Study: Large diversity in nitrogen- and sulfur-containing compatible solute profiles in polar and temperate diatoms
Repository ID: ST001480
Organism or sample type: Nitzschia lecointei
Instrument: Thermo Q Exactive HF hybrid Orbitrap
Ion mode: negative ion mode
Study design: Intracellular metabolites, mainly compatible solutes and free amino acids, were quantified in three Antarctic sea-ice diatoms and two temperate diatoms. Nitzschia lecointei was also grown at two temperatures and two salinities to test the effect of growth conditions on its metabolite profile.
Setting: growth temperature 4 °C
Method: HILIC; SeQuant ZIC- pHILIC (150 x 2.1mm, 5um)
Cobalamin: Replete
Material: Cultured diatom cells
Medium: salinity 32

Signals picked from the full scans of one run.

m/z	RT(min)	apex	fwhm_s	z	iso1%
68.013	12.68	3.9e5	12	-	-
163.062	12.68	3.8e5	11	-	-
82.040	12.68	3.2e5	11	-	-
150.066	12.68	3.2e5	13	-	-
107.024	12.68	2.7e5	6	-	-
111.055	12.68	2.7e5	6	-	-
140.965	12.68	2.2e5	36	-	-
124.051	12.68	2.0e5	12	-	-
99.019	12.68	1.7e5	19	-	-
121.040	12.68	1.6e5	8	-	-
122.967	12.68	1.1e5	9	-	-
137.035	12.68	1.0e5	12	-	-
228.070	12.68	9.5e4	6	-	-
72.992	12.68	9.3e4	8	-	-
322.045	12.71	1.7e5	17	-	-
351.042	12.71	1.1e5	6	-	-
116.933	12.71	9.0e4	11	-	-
260.063	12.73	2.8e5	11	-	-
242.053	12.73	2.0e5	9	-	-
141.001	12.73	1.4e5	31	-	-
227.449	12.73	1.2e5	8	-	-
134.046	12.74	5.5e5	15	-	-
243.049	12.74	4.9e5	12	-	-
274.153	12.74	3.0e5	15	-	-
213.074	12.74	2.5e5	13	-	-
339.904	12.74	1.5e5	40	-	-
60.981	12.76	3.2e5	7	-	-
148.961	12.76	1.4e5	26	-	-
261.060	12.78	4.9e5	13	-	-
82.029	12.78	3.4e5	17	-	-
65.997	12.78	2.1e5	10	-	-
198.078	12.78	1.8e5	9	-	-
61.036	12.79	3.0e5	10	-	-
282.040	12.81	2.6e5	12	-	-
85.028	12.81	1.1e5	6	-	-
259.023	12.82	4.3e5	23	-	-
118.941	12.82	1.5e5	25	-	-
157.011	12.84	1.3e5	9	-	-
437.129	12.87	3.6e5	10	-	-
451.123	12.87	2.8e5	11	-	-
123.901	12.87	1.3e5	37	-	-
72.008	12.87	1.2e5	9	-	-
60.869	12.89	5.2e5	35	-	-
61.004	12.89	4.7e5	8	-	-
168.981	12.89	2.9e5	17	-	-
114.935	12.89	1.8e5	41	-	-
437.114	12.89	1.6e5	14	-	-
61.001	12.90	6.3e5	5	-	-
61.027	12.90	2.9e5	10	-	-
831.300	12.90	1.5e5	6	-	-
533.082	12.90	1.3e5	8	-	-
173.083	12.90	1.2e5	5	-	-
453.120	12.90	1.1e5	7	-	-
175.035	12.92	4.3e5	13	-	-
138.066	12.92	2.3e5	59	-	-
96.056	12.92	1.3e5	21	-	-
241.012	12.93	5.4e5	8	-	-
120.056	12.93	4.6e5	9	-	-
90.009	12.93	2.6e5	9	-	-
108.019	12.93	1.7e5	6	-	-
172.062	12.93	1.3e5	7	-	-
147.029	12.93	8.8e4	5	-	-
143.107	12.93	8.0e4	4	-	-
164.035	12.93	7.6e4	11	-	-
565.049	12.95	1.5e5	10	-	-
61.009	12.95	1.3e5	5	-	-
339.904	12.95	1.0e5	8	-	-
88.039	12.96	1.5e5	16	-	-
87.019	12.96	1.3e5	22	-	-
76.990	12.98	1.2e5	7	-	-
324.129	12.99	2.8e5	9	-	-
107.043	13.01	3.7e5	11	-	-
227.455	13.01	1.7e5	6	-	-
162.067	13.02	2.2e5	43	-	-
198.078	13.02	2.1e5	12	-	-
179.056	13.02	2.0e5	7	-	-
296.056	13.02	1.9e5	9	-	-
400.115	13.04	4.0e5	11	-	-
213.073	13.04	2.0e5	13	-	-
115.075	13.04	1.4e5	15	-	-
412.195	13.04	1.3e5	12	-	-
430.206	13.05	2.9e5	14	-	-
665.216	13.05	2.4e5	29	-	-
135.055	13.05	1.4e5	6	-	-
202.073	13.05	1.3e5	6	-	-
115.003	13.05	1.3e5	32	-	-
146.045	13.07	1.4e5	10	-	-
60.974	13.07	1.3e5	14	-	-
121.051	13.08	7.1e5	8	-	-
159.067	13.08	4.4e5	8	-	-
133.051	13.08	3.4e5	8	-	-
216.909	13.10	1.8e5	5	-	-
114.019	13.10	1.8e5	26	-	-
117.018	13.10	1.5e5	6	-	-
101.060	13.10	9.5e4	12	-	-
371.125	13.10	9.3e4	4	-	-
61.027	13.11	3.5e5	14	-	-
174.937	13.11	2.1e5	4	-	-
191.019	13.11	1.3e5	18	-	-
604.317	13.13	1.4e5	7	-	-
421.113	13.14	1.3e5	15	-	-
64.000	13.14	1.3e5	5	-	-
72.008	13.14	1.1e5	10	-	-
118.998	13.16	1.9e5	11	-	-
149.008	13.17	6.1e5	19	-	-
60.980	13.17	3.0e5	20	-	-
175.062	13.17	2.5e5	7	-	-
189.078	13.17	2.4e5	14	-	-
96.008	13.17	1.5e5	23	-	-
149.046	13.17	1.4e5	22	-	-
108.019	13.17	1.2e5	8	-	-
201.644	13.17	1.1e5	12	-	-
121.051	13.19	5.4e5	6	-	-
257.173	13.19	1.7e5	12	-	-
118.040	13.20	6.8e5	4	-	-
120.056	13.20	6.6e5	6	-	-
130.040	13.20	6.5e5	4	-	-
105.045	13.20	5.9e5	6	-	-
323.145	13.20	5.7e5	12	-	-
157.051	13.20	5.7e5	5	-	-
148.051	13.20	5.5e5	7	-	-
122.035	13.20	5.5e5	7	-	-
90.009	13.20	4.7e5	5	-	-
171.067	13.20	4.6e5	6	-	-
134.035	13.20	4.1e5	8	-	-
186.078	13.20	3.7e5	5	-	-
147.067	13.20	3.4e5	15	-	-
172.062	13.20	2.5e5	13	-	-
177.078	13.20	2.2e5	5	-	-
187.062	13.20	1.7e5	4	-	-
284.137	13.20	1.6e5	15	-	-
136.051	13.22	4.2e5	19	-	-
123.055	13.22	3.7e5	6	-	-
179.056	13.22	1.8e5	9	-	-
190.073	13.22	1.7e5	8	-	-
339.110	13.22	1.6e5	12	-	-
197.140	13.22	1.3e5	12	-	-
339.904	13.22	1.2e5	18	-	-
701.302	13.23	4.7e5	10	1	34
323.133	13.23	4.0e5	15	-	-
112.998	13.23	1.4e5	8	-	-
201.640	13.23	9.5e4	8	-	-
259.141	13.25	6.1e5	12	-	-
283.153	13.25	1.8e5	12	-	-
88.003	13.25	1.1e5	10	-	-
115.039	13.25	1.0e5	14	-	-
96.056	13.25	8.5e4	6	-	-
139.973	13.26	1.5e5	6	-	-
227.455	13.28	1.9e5	11	-	-
214.081	13.29	2.1e5	13	-	-
146.045	13.29	1.1e5	7	-	-
142.972	13.32	3.8e5	10	-	-
61.027	13.32	3.1e5	18	-	-
97.979	13.32	2.7e5	8	-	-
118.998	13.32	1.1e5	5	-	-
101.060	13.32	9.9e4	9	-	-
138.970	13.33	2.8e5	12	-	-
65.997	13.33	1.6e5	5	-	-
373.056	13.35	5.4e5	11	-	-
367.036	13.35	1.8e5	7	-	-
429.222	13.36	3.0e5	10	-	-
141.001	13.36	1.7e5	26	-	-
260.137	13.36	1.3e5	5	-	-
259.023	13.38	3.2e5	9	-	-
98.024	13.39	4.1e5	85	-	-
362.052	13.39	1.2e5	7	-	-
152.917	13.41	4.5e5	6	-	-
60.869	13.42	6.8e5	8	-	-
137.040	13.42	4.2e5	9	-	-
597.064	13.44	3.6e5	4	-	-
61.027	13.45	3.3e5	27	-	-
100.959	13.47	4.1e5	14	-	-
218.905	13.49	4.7e5	13	-	-
198.927	13.49	3.5e5	15	-	-
314.877	13.50	5.6e5	13	-	-
198.919	13.50	5.2e5	15	-	-
227.451	13.50	4.9e5	11	-	-
254.894	13.50	4.9e5	21	-	-
81.952	13.52	5.8e5	12	-	-
236.884	13.52	4.6e5	21	-	-
61.005	13.52	3.0e5	13	-	-
61.004	13.52	2.7e5	25	-	-
60.957	13.53	3.4e5	17	-	-
97.047	13.55	4.5e5	12	-	-
96.936	13.55	3.7e5	9	-	-
96.870	13.56	7.3e5	13	-	-
96.711	13.56	3.5e5	11	-	-
97.049	13.56	3.4e5	9	-	-
60.869	13.58	5.2e5	5	-	-
95.951	13.58	5.1e5	18	-	-
232.874	13.58	3.5e5	19	-	-
178.912	13.58	2.5e5	9	-	-
152.917	13.59	4.4e5	17	-	-
61.115	13.61	7.0e5	43	-	-
232.883	13.61	2.3e5	7	-	-
227.453	13.62	3.9e5	16	-	-
213.073	13.62	3.0e5	16	-	-
118.040	13.66	5.2e5	11	-	-
483.083	13.66	4.1e5	13	-	-
105.045	13.67	5.6e5	7	-	-
134.035	13.67	4.1e5	8	-	-
130.040	13.67	3.1e5	14	-	-
66.009	13.67	3.1e5	5	-	-
82.040	13.67	3.0e5	13	-	-
399.130	13.67	2.8e5	7	-	-
581.050	13.67	2.1e5	11	-	-
60.869	13.69	7.1e5	20	-	-
65.013	13.69	5.9e5	9	-	-
385.115	13.69	5.5e5	10	-	-
122.035	13.69	3.4e5	6	-	-
95.024	13.69	2.4e5	7	-	-
121.040	13.69	2.0e5	18	-	-
120.056	13.72	6.0e5	12	-	-
136.051	13.72	4.5e5	14	-	-
196.885	13.74	2.9e5	10	-	-
337.907	13.75	2.8e5	54	-	-
137.940	13.75	1.9e5	15	-	-
434.814	13.75	1.8e5	13	-	-
275.089	13.77	5.2e5	17	-	-
61.027	13.77	3.1e5	12	-	-
259.023	13.78	3.2e5	32	-	-
261.073	13.78	2.5e5	13	-	-
118.998	13.81	1.8e5	16	-	-
65.013	13.85	7.3e5	4	-	-
89.990	13.86	1.4e5	9	-	-
306.998	13.86	1.4e5	9	-	-
87.019	13.86	1.2e5	8	-	-
149.008	13.88	2.2e5	27	-	-
61.009	13.88	1.7e5	10	-	-
336.859	13.88	1.7e5	17	-	-
91.021	13.89	1.1e5	12	-	-
65.997	13.91	2.0e5	9	-	-
288.988	13.91	1.8e5	9	-	-
64.000	13.91	1.4e5	9	-	-
128.967	13.91	1.3e5	27	-	-
136.939	13.93	4.1e5	37	-	-
112.998	13.93	1.3e5	51	-	-
61.027	13.94	3.0e5	9	-	-
100.039	13.94	1.1e5	7	-	-
212.989	13.96	5.7e5	15	-	-
87.008	13.96	3.2e5	15	-	-
126.988	13.96	2.1e5	14	-	-
227.450	13.96	2.0e5	13	-	-
294.994	13.96	1.9e5	11	-	-
137.035	13.96	1.2e5	11	-	-
97.040	13.96	1.0e5	5	-	-
143.107	13.97	1.4e5	17	-	-
101.060	14.00	9.9e4	6	-	-
193.024	14.02	2.1e5	14	-	-
249.970	14.02	1.4e5	28	-	-
61.004	14.04	2.8e5	28	-	-
611.145	14.05	3.1e5	9	-	-
166.054	14.05	2.0e5	58	-	-
214.986	14.05	1.1e5	8	-	-
554.124	14.07	4.6e5	12	-	-
115.039	14.07	1.1e5	22	-	-
129.018	14.08	4.1e5	15	-	-
276.558	14.08	2.1e5	5	-	-
118.040	14.10	5.4e5	4	-	-
85.028	14.10	2.8e5	11	-	-
189.040	14.10	2.0e5	10	-	-
123.901	14.10	1.4e5	26	-	-
94.029	14.10	1.2e5	9	-	-
157.012	14.10	1.1e5	11	-	-
84.008	14.12	1.8e5	14	-	-
555.128	14.12	1.6e5	10	-	-
60.979	14.13	2.5e5	17	-	-
61.006	14.13	1.8e5	14	-	-
133.013	14.13	1.6e5	25	-	-
71.013	14.15	2.3e5	123	-	-
195.992	14.15	8.9e4	10	-	-
61.998	14.16	2.2e5	17	-	-
339.905	14.18	1.3e5	7	-	-
127.050	14.20	1.2e5	13	-	-
283.638	14.20	1.0e5	10	-	-
115.075	14.21	1.5e5	32	-	-
497.103	14.23	2.3e5	17	-	-
120.019	14.23	1.3e5	6	-	-
72.008	14.23	1.1e5	11	-	-
209.009	14.24	3.0e5	13	-	-
82.029	14.26	6.4e5	8	-	-
82.040	14.26	5.5e5	9	-	-
133.051	14.26	5.3e5	9	-	-
108.019	14.26	4.1e5	8	-	-
111.055	14.26	3.7e5	9	-	-
96.056	14.26	2.4e5	7	-	-
144.056	14.26	2.2e5	30	-	-
111.019	14.26	2.1e5	11	-	-
113.035	14.26	1.8e5	12	-	-
164.046	14.26	1.8e5	8	-	-
108.039	14.26	1.4e5	14	-	-
238.879	14.26	1.1e5	20	-	-
94.029	14.26	1.1e5	6	-	-
237.125	14.26	1.0e5	14	-	-
163.062	14.28	6.6e5	9	-	-
97.040	14.28	2.1e5	16	-	-
61.026	14.28	2.0e5	8	-	-
237.871	14.28	1.6e5	17	-	-
96.969	14.28	1.2e5	18	-	-
165.077	14.28	1.2e5	6	-	-
175.024	14.29	4.2e5	13	-	-
133.040	14.29	1.7e5	9	-	-
84.019	14.29	9.9e4	6	-	-
130.040	14.31	7.2e5	9	-	-
123.055	14.31	6.9e5	8	-	-
134.035	14.31	6.8e5	9	-	-
118.040	14.31	6.6e5	9	-	-
122.035	14.31	6.4e5	9	-	-
81.045	14.31	6.1e5	11	-	-
157.051	14.31	6.1e5	9	-	-
159.067	14.31	6.1e5	9	-	-
186.078	14.31	5.8e5	8	-	-
175.062	14.31	5.6e5	9	-	-
107.024	14.31	5.4e5	9	-	-
150.066	14.31	5.3e5	9	-	-
124.051	14.31	5.2e5	9	-	-
110.035	14.31	5.2e5	11	-	-
95.024	14.31	5.1e5	9	-	-
147.067	14.31	4.4e5	9	-	-
177.078	14.31	4.1e5	8	-	-
189.078	14.31	3.8e5	11	-	-
162.067	14.31	3.8e5	11	-	-
172.062	14.31	3.8e5	4	-	-
190.073	14.31	3.5e5	5	-	-
138.066	14.31	3.4e5	12	-	-
93.008	14.31	3.4e5	4	-	-
149.046	14.31	3.3e5	11	-	-
121.040	14.31	3.3e5	11	-	-
187.062	14.31	3.3e5	3	-	-
146.072	14.31	3.0e5	10	-	-
216.089	14.31	2.9e5	11	-	-
198.078	14.31	2.8e5	12	-	-
173.046	14.31	2.8e5	3	-	-
160.051	14.31	2.7e5	11	-	-
125.035	14.31	2.4e5	13	-	-
108.056	14.31	2.4e5	8	-	-
161.046	14.31	2.3e5	10	-	-
173.083	14.31	2.3e5	10	-	-
134.071	14.31	2.1e5	10	-	-
137.035	14.31	2.0e5	13	-	-
119.024	14.31	1.7e5	16	-	-
138.030	14.31	1.4e5	6	-	-
64.000	14.31	1.4e5	18	-	-
164.082	14.31	1.3e5	10	-	-
150.030	14.31	1.2e5	6	-	-
114.935	14.34	1.2e5	9	-	-
240.871	14.36	2.0e5	20	-	-
192.910	14.36	7.5e4	7	-	-
87.019	14.37	1.4e5	6	-	-
238.870	14.39	1.3e5	20	-	-
61.010	14.39	1.3e5	7	-	-
61.003	14.41	3.2e5	9	-	-
117.018	14.41	1.7e5	32	-	-
143.107	14.41	1.7e5	13	-	-
224.906	14.41	1.3e5	9	-	-
818.263	14.42	2.0e5	7	-	-
176.932	14.42	2.0e5	66	-	-
87.044	14.42	8.6e4	9	-	-
61.027	14.44	3.2e5	32	-	-
386.034	14.45	2.5e5	11	-	-
242.905	14.45	1.6e5	12	-	-
114.935	14.45	1.5e5	9	-	-
75.993	14.45	1.3e5	12	-	-
234.872	14.45	1.2e5	13	-	-
156.942	14.47	1.2e5	18	-	-
141.001	14.48	1.6e5	35	-	-
818.765	14.48	1.2e5	8	-	-
148.952	14.50	1.0e5	10	-	-
237.124	14.52	1.4e5	14	-	-
223.025	14.52	1.2e5	6	-	-
60.956	14.53	3.2e5	12	-	-
123.901	14.53	1.3e5	9	-	-
213.074	14.55	1.8e5	11	-	-
899.290	14.55	1.7e5	22	-	-
117.928	14.55	1.6e5	56	-	-
97.040	14.55	1.4e5	16	-	-
87.044	14.56	9.5e4	14	-	-
116.024	14.58	1.3e5	15	-	-
108.039	14.58	1.1e5	6	-	-
60.975	14.60	1.4e5	11	-	-
88.003	14.60	1.4e5	56	-	-
114.055	14.61	9.4e4	13	-	-
61.115	14.63	6.1e5	31	-	-
60.869	14.63	5.4e5	7	-	-
587.291	14.63	2.0e5	12	-	-
114.935	14.63	1.3e5	16	-	-
275.089	14.63	1.0e5	5	-	-
183.067	14.63	7.4e4	8	-	-
194.927	14.64	5.0e5	6	-	-
133.013	14.64	1.2e5	16	-	-
404.131	14.64	1.2e5	7	-	-
136.939	14.66	3.3e5	27	-	-
108.056	14.66	1.1e5	7	-	-
240.871	14.69	1.1e5	9	-	-
158.934	14.71	1.9e5	49	-	-
96.969	14.71	1.2e5	44	-	-
192.910	14.71	8.9e4	9	-	-
194.905	14.72	2.3e5	54	-	-
64.000	14.72	1.5e5	14	-	-
60.967	14.74	7.0e5	9	-	-
